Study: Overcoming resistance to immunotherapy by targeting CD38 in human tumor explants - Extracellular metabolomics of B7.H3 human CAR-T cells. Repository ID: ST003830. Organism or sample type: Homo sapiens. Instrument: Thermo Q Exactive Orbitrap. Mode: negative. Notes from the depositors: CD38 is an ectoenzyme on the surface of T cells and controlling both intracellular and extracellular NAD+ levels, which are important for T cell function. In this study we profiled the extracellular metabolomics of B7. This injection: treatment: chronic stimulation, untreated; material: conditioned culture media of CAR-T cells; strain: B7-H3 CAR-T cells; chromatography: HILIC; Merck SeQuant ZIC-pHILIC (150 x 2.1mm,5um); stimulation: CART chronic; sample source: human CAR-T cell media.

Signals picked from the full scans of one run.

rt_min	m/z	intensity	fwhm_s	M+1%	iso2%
10.48	426.057	7.4e6	17	-	-
10.48	454.088	5.8e6	12	-	-
10.50	209.030	3.5e7	18	7	2
10.50	383.046	2.3e7	18	13	3
10.50	165.040	9.2e6	20	-	-
10.50	85.029	5.7e6	3	6	-
10.50	152.980	2.5e6	17	-	-
10.54	191.019	1.4e8	21	7	1
10.54	147.030	1.0e8	20	0	1
10.54	129.019	8.0e7	18	6	1
10.54	101.024	3.1e7	22	4	-
10.54	94.980	2.3e7	28	-	-
10.54	111.008	1.4e7	8	5	-
10.54	99.009	8.5e6	8	6	-
10.54	85.029	6.2e6	15	6	-
10.54	148.033	5.5e6	18	3	-
10.54	402.060	3.5e6	16	28	6
10.54	425.002	2.9e6	14	18	-
10.56	87.009	3.0e7	9	3	1
10.56	145.014	9.1e6	24	-	-
10.58	239.016	8.7e7	10	6	9
10.58	120.012	6.7e6	10	4	5
10.58	163.024	5.2e6	13	6	-
10.58	260.998	4.0e6	8	5	7
10.58	75.009	3.2e6	14	-	-
10.60	207.014	5.0e6	13	8	6
10.62	96.969	2.5e7	3	-	-
10.62	425.037	6.5e6	9	13	-
10.62	78.959	2.6e6	3	-	-
10.64	407.027	1.1e7	9	14	-
10.64	406.031	2.8e6	7	-	-
10.66	336.993	4.6e6	8	7	9
10.67	288.996	1.2e7	10	8	3
10.67	307.007	5.2e6	10	8	-
10.67	394.959	3.1e6	6	-	-
10.73	96.969	3.2e8	5	0	1
10.73	194.946	2.3e8	10	0	2
10.73	292.923	4.0e7	9	0	3
10.73	78.959	3.9e7	13	-	-
10.73	158.925	1.1e7	10	-	-
10.73	314.905	6.9e6	17	-	-
10.73	412.882	5.1e6	17	-	-
10.73	398.886	3.1e6	15	-	-
10.75	96.969	3.2e8	12	0	1
10.75	176.936	1.8e8	10	0	2
10.75	414.845	1.8e7	12	6	3
10.75	512.822	1.3e7	15	6	5
10.75	254.913	1.0e7	9	-	-
10.75	174.947	1.0e7	13	-	-
10.75	390.900	5.2e6	10	-	-
10.77	334.879	7.3e6	12	6	4
10.77	236.902	5.6e6	10	-	-
10.77	133.014	2.8e6	3	-	-
10.79	216.928	6.2e6	17	-	-
10.81	89.024	1.1e7	34	-	-
10.81	128.035	8.9e6	42	6	-
10.81	610.801	2.7e6	16	-	-
10.87	377.016	5.0e6	9	11	4
10.89	177.004	3.9e6	16	-	-
10.89	395.027	3.8e6	9	14	-
10.89	319.011	3.3e6	8	9	-
10.91	133.014	5.5e7	9	5	1
10.91	101.024	9.2e6	15	-	-
10.91	115.003	7.1e6	9	4	-
10.91	333.027	3.2e6	8	13	-
10.91	351.037	2.8e6	8	12	-
10.91	275.021	2.5e6	7	10	-
10.93	179.056	8.1e7	12	6	1
10.93	105.019	1.7e7	19	4	-
10.95	365.053	4.8e6	8	14	-
11.06	433.134	5.1e6	13	14	3
11.08	245.125	7.5e6	12	9	-
11.08	173.104	5.9e6	13	7	-
11.10	335.157	4.1e7	13	13	2
11.10	425.037	3.8e6	9	14	-
11.12	407.027	5.1e6	18	16	-
11.14	393.011	4.3e6	16	13	3
11.16	272.040	2.7e6	15	12	-
11.20	423.022	2.1e8	13	14	3
11.20	422.026	5.3e7	13	-	-
11.20	89.024	8.8e6	10	-	-
11.22	135.030	2.0e8	22	4	1
11.22	207.014	4.8e7	16	6	1
11.27	94.980	1.7e7	17	-	-
11.39	105.019	4.2e6	10	-	-
11.43	259.022	3.5e6	10	7	-
11.47	94.980	1.7e7	26	-	-
11.47	89.024	7.7e6	5	-	-
11.49	205.035	2.9e6	12	8	-
11.56	335.042	4.8e6	13	11	2
11.58	455.084	8.3e6	11	16	5
11.60	440.132	3.2e6	12	18	-
11.62	245.030	3.1e6	12	11	-
11.64	118.998	6.8e6	9	3	1
11.84	199.969	9.8e6	11	3	8
11.84	89.024	6.2e6	6	-	-
11.86	313.004	6.4e6	10	7	3
11.86	307.151	2.6e6	26	15	-
11.88	165.040	7.3e6	11	6	1
11.88	209.030	4.4e6	10	7	1
11.88	172.958	2.9e6	48	-	-
11.90	88.988	4.6e6	4	-	-
12.00	88.988	4.2e7	7	2	1
12.02	88.988	4.5e7	10	2	1
12.02	288.949	1.1e7	11	-	-
12.02	210.972	6.8e6	11	2	3
12.02	270.938	2.9e6	12	-	-
12.02	287.953	2.6e6	11	-	-
12.08	96.960	7.3e6	4	-	-
12.12	94.980	1.6e7	29	-	-
12.18	96.960	1.2e8	5	0	7
12.20	194.927	7.5e7	11	0	9
12.20	216.909	1.0e7	14	-	-
12.20	174.937	3.9e6	12	-	-
12.20	118.942	3.6e6	14	-	-
12.24	96.960	1.1e8	6	-	-
12.26	191.019	1.4e8	15	7	1
12.26	173.009	1.5e7	11	7	1
12.26	111.008	1.1e7	14	6	-
12.26	129.019	8.3e6	12	6	-
12.27	294.993	7.5e6	15	5	3
12.31	89.024	6.3e6	21	-	-
12.35	372.970	2.9e6	8	15	6
12.37	363.037	6.0e6	12	12	2
12.37	381.048	3.9e6	21	11	4
12.43	216.981	7.3e6	15	7	1
12.43	96.969	3.4e6	20	-	-
12.55	131.082	1.4e7	16	6	1
12.63	94.980	1.7e7	16	-	-
12.77	94.980	1.6e7	21	-	-
13.12	116.983	2.6e7	23	3	1
13.12	94.980	1.6e7	17	-	-
13.38	89.024	4.6e6	6	-	-
13.40	189.004	6.2e6	11	7	2
13.53	319.063	3.9e6	18	-	-
13.55	145.098	4.8e7	16	0	-
13.55	146.101	3.2e6	16	2	-
13.55	347.025	2.5e6	15	13	5
13.77	89.024	4.5e6	31	-	-
13.84	94.980	1.8e7	9	-	-
13.86	154.947	2.8e6	37	-	-
13.98	94.980	1.8e7	16	-	-
13.98	369.198	6.2e6	32	12	1
13.98	195.086	3.7e6	37	-	-
14.06	173.104	2.8e8	20	6	-
14.06	131.082	6.0e7	20	5	-
14.06	521.326	1.7e7	18	20	4
14.06	347.216	1.2e7	17	12	1
14.06	695.441	8.1e6	16	30	7
14.06	156.077	6.5e6	18	7	-
14.07	174.101	3.8e6	20	7	-
14.17	89.024	4.2e6	14	-	-
14.29	172.958	1.2e7	32	-	-
14.29	154.947	3.7e6	24	-	-
14.54	89.024	3.7e6	48	-	-
14.75	194.905	1.9e7	67	-	-
14.75	272.883	7.1e6	67	-	-
14.75	195.905	3.0e6	51	7	3
15.03	112.937	1.1e7	12	-	-
15.21	94.980	1.4e7	7	-	-
15.34	94.980	1.5e7	6	-	-
15.68	94.980	1.4e7	28	-	-
15.96	94.980	1.4e7	24	-	-
16.23	94.980	1.4e7	14	-	-
16.33	94.980	1.3e7	5	-	-
16.41	94.980	1.3e7	8	-	-
16.43	135.030	2.7e6	5	-	-
16.57	94.980	1.4e7	11	-	-
16.65	94.980	1.3e7	6	-	-
17.09	94.980	1.2e7	10	-	-
17.44	100.985	1.5e7	5	-	-
17.46	94.980	1.3e7	18	-	-
17.46	89.024	2.9e6	16	-	-
17.54	140.978	1.6e7	6	-	-
17.62	140.978	2.0e7	5	-	-
17.69	100.985	6.1e7	14	2	2
17.69	144.975	1.1e7	11	-	-
17.69	163.963	3.8e6	32	-	-
17.71	94.980	8.8e6	7	-	-
17.71	758.756	4.0e6	23	-	-
17.73	613.800	7.0e6	22	35	-
17.73	950.689	5.2e6	18	-	-
17.73	336.900	4.2e6	29	-	-
17.75	665.779	3.1e7	21	-	-
17.75	791.741	1.4e7	21	-	-
17.75	348.387	1.0e7	23	56	-
17.75	202.952	1.0e7	30	-	-
17.75	401.369	1.0e7	23	8	-
17.75	526.827	7.4e6	21	-	-
17.75	860.049	4.8e6	17	-	-
17.75	246.942	4.5e6	29	-	-
17.75	873.380	4.4e6	18	-	-
17.75	696.772	3.9e6	18	-	-
17.75	507.834	3.8e6	24	-	-
17.77	718.762	3.9e7	22	-	-
17.77	685.776	2.9e7	22	-	-
17.77	738.758	2.3e7	21	-	-
17.77	897.705	9.2e6	19	-	-
17.77	335.899	8.1e6	27	-	-
17.77	683.441	6.6e6	18	-	-
17.77	754.085	6.3e6	17	-	-
17.77	480.852	6.2e6	24	-	-
17.77	825.729	5.9e6	21	-	-
17.77	686.278	5.3e6	19	-	-
17.77	767.415	5.1e6	17	-	-
17.77	895.370	4.5e6	19	-	-
17.77	560.316	4.4e6	22	64	-
17.77	547.826	2.8e6	24	57	-
17.77	789.740	2.8e6	13	-	-
17.79	930.690	2.8e7	21	11	5
17.79	844.724	1.2e7	19	16	-
17.79	877.710	9.3e6	18	-	-
17.79	908.707	8.3e6	19	11	-
17.79	666.280	6.7e6	18	58	-
17.79	802.738	6.1e6	17	9	-
17.79	719.263	5.0e6	21	93	-
17.79	739.259	4.7e6	18	84	-
17.79	772.247	3.6e6	21	-	-
17.81	268.923	1.1e8	30	3	2
17.81	771.745	2.0e7	19	12	-
17.81	732.092	5.9e6	16	-	-
17.81	792.243	3.1e6	19	70	-
17.81	825.228	3.1e6	19	-	-
17.81	760.755	2.8e6	18	-	-
17.83	400.867	2.8e8	26	5	2
17.83	334.895	2.3e8	27	-	-
17.83	347.885	1.0e8	24	-	-
17.83	367.881	9.9e7	24	6	-
17.83	612.797	7.8e7	22	-	-
17.83	824.726	4.7e7	22	-	-
17.83	312.913	3.1e7	30	-	-
17.83	184.967	2.5e7	36	3	-
17.83	140.978	2.3e7	21	-	-
17.83	579.810	1.5e7	21	-	-
17.83	80.012	1.1e7	28	-	-
17.83	314.899	1.1e7	24	4	-
17.83	453.849	1.0e7	23	8	-
17.83	94.980	9.9e6	8	-	-
17.83	96.988	6.9e6	36	-	-
17.83	654.788	6.4e6	17	12	-
17.83	272.921	6.2e6	30	-	-
17.83	484.849	5.2e6	26	-	-
17.83	983.673	4.0e6	16	19	-
17.83	864.720	3.8e6	21	-	-
17.83	580.311	2.9e6	14	-	-
17.84	228.931	2.9e8	32	3	1
17.84	162.960	2.8e8	33	-	-
17.84	294.903	1.5e8	27	4	2
17.84	440.859	1.1e8	26	5	3
17.84	188.939	8.0e7	32	2	2
17.84	122.967	7.2e7	36	-	-
17.84	506.831	5.9e7	26	-	-
17.84	546.823	3.9e7	25	-	-
17.84	559.814	3.2e7	21	-	-
17.84	166.957	3.2e7	36	-	-
17.84	632.793	2.7e7	21	11	-
17.84	206.949	2.3e7	33	-	-
17.84	368.383	9.0e6	24	62	-
17.84	652.789	6.8e6	24	-	-
17.84	789.405	5.4e6	16	-	-
17.84	613.299	5.2e6	19	-	-
17.84	838.059	4.5e6	19	-	-
17.84	633.295	4.3e6	18	68	-
17.84	970.684	3.3e6	19	-	-
17.86	145.983	5.5e6	32	-	-
17.86	686.778	3.9e6	18	-	-
17.94	164.964	3.1e6	33	-	-
18.04	726.749	2.9e6	7	13	-
18.04	673.768	2.9e6	9	-	-
18.04	620.784	2.8e6	7	-	-
18.05	355.872	8.2e6	9	9	-
18.05	408.854	8.1e6	9	14	-
18.05	375.868	6.0e6	9	10	-
18.05	116.959	4.3e6	5	-	-
18.07	522.805	8.4e6	9	7	8
18.07	628.771	5.5e6	9	11	8
18.07	840.702	3.4e6	9	13	10
18.09	456.833	1.3e7	10	5	7
18.09	562.798	4.3e6	9	8	11
18.11	350.870	2.7e7	10	3	7
18.11	416.841	2.6e7	9	6	5
18.11	139.975	4.4e6	6	-	-
18.11	284.898	3.3e6	12	-	-
18.11	363.859	3.2e6	8	18	-
18.13	244.905	4.5e7	13	3	7
18.13	310.877	3.3e7	12	4	6
18.13	538.778	4.7e6	8	-	-
18.13	644.745	2.8e6	8	16	10
18.15	204.913	3.8e7	15	2	7
18.15	178.934	2.4e7	15	1	7
18.15	432.815	1.1e7	10	7	13
18.15	472.807	6.1e6	10	6	14
18.15	95.986	3.9e6	7	-	-
18.17	366.844	1.3e7	10	3	14
18.17	488.781	3.2e6	10	5	23
18.19	326.851	1.6e7	13	4	14
18.19	138.941	1.2e7	17	-	-
18.19	182.931	1.0e7	17	2	7
18.19	448.789	5.7e6	12	7	22
18.23	382.817	6.6e6	12	4	21
18.23	200.941	3.7e6	19	3	10
18.25	260.879	2.1e7	14	2	14
18.25	342.825	8.6e6	13	4	22
18.25	194.907	3.5e6	14	-	-
18.25	464.763	3.1e6	13	7	31
18.27	220.887	3.0e7	14	2	15
18.27	94.980	1.2e7	22	-	-
18.27	139.975	9.2e6	19	-	-
18.27	276.853	8.5e6	14	3	22
18.27	95.985	6.3e6	18	-	-
18.27	398.791	3.1e6	12	6	33
18.29	116.959	2.4e7	20	1	1
18.29	160.949	8.7e6	22	3	7
18.29	236.861	8.5e6	14	2	22
18.29	198.905	4.1e6	16	-	-
18.29	358.799	3.1e6	13	-	-
18.29	72.970	2.8e6	20	-	-
18.42	94.980	1.2e7	14	-	-
18.72	94.980	1.1e7	7	-	-
18.72	100.985	4.3e6	34	-	-
19.46	94.980	1.2e7	46	-	-
